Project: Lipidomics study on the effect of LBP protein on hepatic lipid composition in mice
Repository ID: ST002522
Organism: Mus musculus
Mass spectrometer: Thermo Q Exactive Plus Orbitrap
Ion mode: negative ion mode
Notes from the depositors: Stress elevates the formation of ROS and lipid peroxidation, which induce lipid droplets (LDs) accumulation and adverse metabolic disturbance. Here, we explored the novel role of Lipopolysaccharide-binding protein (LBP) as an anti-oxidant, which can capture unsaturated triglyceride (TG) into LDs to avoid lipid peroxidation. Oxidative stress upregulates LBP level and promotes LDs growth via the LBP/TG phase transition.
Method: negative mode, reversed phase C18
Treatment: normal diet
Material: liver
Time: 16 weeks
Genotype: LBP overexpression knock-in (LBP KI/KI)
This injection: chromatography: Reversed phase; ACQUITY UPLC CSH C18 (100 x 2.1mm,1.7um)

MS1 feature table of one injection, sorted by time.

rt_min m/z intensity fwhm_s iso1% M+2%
0.85 779.203 1.9e6 5 - -
0.87 257.817 5.2e6 4 - -
0.87 255.820 4.9e6 4 - -
0.87 607.122 1.9e6 10 - -
0.87 219.843 1.8e6 5 - -
0.87 221.840 1.2e6 4 - -
0.87 769.174 1.1e6 5 - -
0.89 701.187 1.9e7 7 29 36
0.89 1043.301 4.6e6 5 44 33
0.89 881.249 3.8e6 4 34 40
0.89 1205.353 2.7e6 5 36 -
0.89 597.093 2.4e6 5 - -
0.89 501.947 1.8e6 5 - -
0.89 206.971 1.8e6 5 - -
0.89 599.091 1.7e6 5 - -
0.89 503.944 1.5e6 5 - -
0.91 539.135 6.9e7 8 20 31
0.91 628.173 3.5e7 7 23 9
0.91 665.211 1.2e7 10 33 8
0.91 790.225 9.8e6 5 26 12
0.91 719.197 5.1e6 7 31 38
0.91 469.018 2.1e6 7 - -
0.91 686.131 1.7e6 7 - -
0.91 467.104 1.4e6 4 - -
0.91 775.168 1.3e6 5 - -
0.91 337.075 1.2e6 5 - -
0.91 423.030 1.0e6 3 - -
0.91 848.182 9.7e5 4 - -
0.91 527.135 9.3e5 4 - -
0.91 231.930 8.3e5 7 - -
0.91 845.272 6.1e5 9 - -
0.91 524.078 5.0e5 7 - -
0.91 688.129 4.8e5 5 - -
0.93 377.083 2.3e8 8 14 32
0.93 711.216 1.6e7 10 29 11
0.93 339.895 4.7e6 5 - -
0.93 245.041 4.7e6 6 - -
0.93 341.892 4.2e6 5 - -
0.93 512.265 3.1e6 6 36 -
0.93 283.066 3.1e6 8 - -
0.93 228.049 1.9e6 8 - -
0.93 321.042 1.9e6 7 - -
0.93 343.889 1.4e6 5 - -
0.93 1007.324 1.3e6 9 - -
0.93 421.032 1.0e6 4 - -
0.93 267.942 1.0e6 5 - -
0.93 615.065 1.0e6 3 - -
0.93 451.015 9.8e5 4 - -
0.93 553.151 8.7e5 5 - -
0.93 305.045 8.6e5 4 - -
0.93 753.186 7.4e5 4 - -
0.93 376.099 6.8e5 8 - -
0.93 771.238 6.3e5 3 - -
0.94 466.120 6.4e7 8 17 4
0.94 549.164 4.8e7 10 25 7
0.94 226.994 1.3e7 4 - -
0.94 303.919 6.4e6 5 7 66
0.94 228.991 4.2e6 4 - -
0.94 303.048 2.2e6 6 - -
0.94 425.127 1.5e6 10 - -
0.94 379.069 8.9e5 8 - -
0.94 702.104 8.1e5 8 - -
0.94 540.052 8.1e5 5 - -
0.94 392.086 7.2e5 4 - -
0.94 625.093 5.2e5 10 - -
0.94 704.102 4.9e5 5 - -
0.94 563.179 4.6e5 11 - -
0.96 215.031 7.7e7 6 7 37
0.96 279.037 5.2e7 6 9 32
0.96 267.071 3.5e7 8 10 -
0.96 514.281 3.0e7 8 28 4
0.96 243.060 1.8e7 8 10 -
0.96 503.158 1.2e7 10 24 7
0.96 256.057 6.2e6 5 - -
0.96 404.102 4.9e6 4 - -
0.96 383.117 2.7e6 11 18 -
0.96 271.002 2.5e6 6 - -
0.96 258.054 2.2e6 6 - -
0.96 218.101 1.5e6 6 - -
0.96 269.042 1.4e6 5 - -
0.96 208.984 1.2e6 5 - -
0.96 247.038 1.1e6 4 - -
0.96 623.096 1.1e6 9 - -
0.96 301.540 9.7e5 9 - -
0.96 275.052 9.6e5 4 - -
0.96 489.143 7.8e5 10 - -
0.96 443.138 7.0e5 11 - -
0.96 609.186 6.9e5 9 - -
0.96 445.070 6.6e5 12 - -
0.96 286.058 6.3e5 8 - -
0.96 302.099 6.1e5 15 - -
0.98 368.074 1.1e7 5 - -
0.98 617.151 3.6e6 9 20 -
0.98 470.148 1.8e6 4 - -
0.98 281.086 1.6e6 8 - -
0.98 461.044 1.6e6 7 - -
0.98 429.122 1.3e6 10 - -
0.98 683.221 1.3e6 6 - -
0.98 493.139 1.2e6 8 - -
0.98 795.177 1.2e6 10 - -
0.98 225.060 9.8e5 8 - -
0.98 696.159 7.6e5 9 - -
0.98 281.049 5.9e5 7 - -
1.00 387.112 2.7e7 11 17 4
1.00 367.103 2.5e7 5 13 -
1.00 341.106 1.8e7 11 12 2
1.00 366.106 6.8e6 5 - -
1.00 221.065 6.0e6 10 10 -
1.00 455.099 5.2e6 8 17 -
1.00 450.126 4.3e6 5 - -
1.00 277.072 3.7e6 7 - -
1.00 304.069 3.4e6 5 - -
1.00 498.286 3.3e6 9 26 -
1.00 633.125 3.2e6 11 20 -
1.00 288.074 2.8e6 5 - -
1.00 289.066 2.6e6 7 - -
1.00 293.047 1.4e6 6 - -
1.00 487.175 1.3e6 6 - -
1.00 286.976 1.0e6 9 - -
1.00 263.075 9.9e5 11 - -
1.00 276.075 9.4e5 5 - -
1.00 214.047 8.6e5 7 - -
1.00 335.059 8.5e5 7 - -
1.00 463.041 6.8e5 5 - -
1.00 701.112 5.9e5 9 - -
1.00 323.096 5.7e5 9 - -
1.02 269.086 5.7e7 9 11 2
1.02 431.138 2.6e7 7 14 4
1.02 333.092 5.5e6 7 11 -
1.02 471.073 4.6e6 12 25 -
1.02 310.112 2.5e6 7 - -
1.02 593.190 1.9e6 7 30 -
1.02 298.112 1.8e6 5 - -
1.02 211.080 1.4e6 7 - -
1.02 307.082 1.2e6 5 - -
1.02 263.039 1.0e6 6 - -
1.02 712.133 8.1e5 7 - -
1.02 299.096 7.6e5 8 - -
1.02 283.101 7.4e5 6 - -
1.02 409.093 7.1e5 7 - -
1.02 242.078 4.8e5 15 - -
1.02 207.967 4.7e5 6 - -
1.02 266.086 4.5e5 5 - -
1.02 445.153 4.2e5 3 - -
1.04 236.019 1.4e6 6 - -
1.04 371.117 6.6e5 5 - -
1.04 499.125 5.9e5 8 - -
1.04 230.063 4.2e5 12 - -
1.06 340.122 5.6e5 6 - -
1.06 251.993 5.4e5 10 - -
1.06 386.128 5.4e5 6 - -
1.08 201.036 4.3e6 13 6 -
1.08 242.174 5.3e5 10 - -
1.15 217.010 1.1e6 17 8 -
1.19 464.273 4.3e5 10 28 -
1.24 265.146 5.9e5 12 20 -
1.26 293.174 8.2e5 12 20 -
1.40 619.286 4.4e6 12 32 -
1.40 568.265 9.1e5 16 39 8
1.44 218.980 6.0e5 50 7 -
1.44 595.286 4.2e5 12 30 -
1.46 544.265 8.4e5 16 30 -
1.49 562.312 4.9e5 11 26 -
1.53 621.299 6.6e5 20 30 -
1.55 612.327 3.9e6 12 35 8
1.57 680.314 3.5e5 9 35 -
1.60 592.263 3.5e5 12 35 -
1.62 524.275 4.4e6 12 28 5
1.64 588.327 4.7e6 12 35 6
1.64 538.312 2.3e6 12 30 7
1.67 656.315 3.7e5 14 31 -
1.69 500.275 6.7e6 12 28 5
1.69 632.315 6.9e5 14 38 -
1.71 564.327 9.4e6 12 31 7
1.71 571.285 5.6e6 12 27 7
1.71 450.260 1.0e6 11 22 -
1.71 362.235 4.5e5 9 18 -
1.76 476.275 1.6e6 14 25 5
1.76 483.270 8.4e5 11 25 7
1.76 509.285 4.9e5 12 28 -
1.78 597.301 1.4e6 12 30 6
1.78 496.265 3.7e5 15 26 -
1.82 367.904 4.5e5 5 - -
1.85 590.343 8.9e5 13 33 -
2.03 744.289 4.4e5 10 - -
2.05 530.299 5.3e5 11 20 29
2.07 540.327 4.8e7 11 28 6
2.07 608.315 4.0e6 11 29 6
2.07 480.306 1.5e6 11 24 -
2.07 670.285 8.9e5 10 28 8
2.07 1035.658 7.8e5 8 53 15
2.07 738.272 5.5e5 11 38 -
2.07 624.289 4.0e5 11 36 -
2.07 584.354 3.9e5 10 40 -
2.09 676.302 1.3e6 11 30 7
2.12 566.343 5.2e6 18 28 7
2.12 206.971 1.0e6 34 - -
2.14 231.930 7.2e5 12 - -
2.14 235.924 5.1e5 27 - -
2.19 452.275 1.2e7 11 24 4
